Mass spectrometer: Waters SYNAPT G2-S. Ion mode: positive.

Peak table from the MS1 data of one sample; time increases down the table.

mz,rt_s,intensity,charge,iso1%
137.987,16,2.7e2,-,-
272.880,17,3.6e2,-,-
114.956,17,3.3e2,-,-
366.865,18,5.4e2,-,-
269.919,18,4.8e2,-,-
265.021,18,4.3e2,-,-
369.913,18,2.7e2,-,-
276.892,18,2.6e2,-,-
334.905,18,2.5e2,-,-
191.989,18,2.2e2,-,-
275.936,19,3.5e2,-,-
186.900,19,3.3e2,-,-
173.078,20,2.5e3,-,-
123.964,20,2.0e3,-,-
290.073,20,1.8e3,-,-
128.985,20,1.6e3,-,-
204.026,20,1.6e3,-,-
190.994,20,1.4e3,-,-
157.083,20,1.4e3,-,-
193.001,20,1.3e3,-,-
146.996,20,1.2e3,-,-
292.070,20,1.1e3,-,-
110.975,20,7.3e2,-,-
383.116,20,6.8e2,-,-
170.012,20,6.4e2,-,-
254.920,20,4.5e2,-,-
425.126,20,4.4e2,-,-
256.929,20,3.8e2,-,-
424.896,20,3.2e2,-,-
278.906,20,3.0e2,-,-
97.028,20,2.5e2,-,-
381.118,21,7.4e2,-,-
239.965,21,3.6e2,-,-
328.200,21,3.5e2,-,-
215.088,21,2.6e2,-,-
414.891,21,2.4e2,-,-
337.863,21,1.9e2,-,-
331.842,22,5.0e2,-,-
300.915,22,4.8e2,-,-
318.901,22,4.0e2,-,-
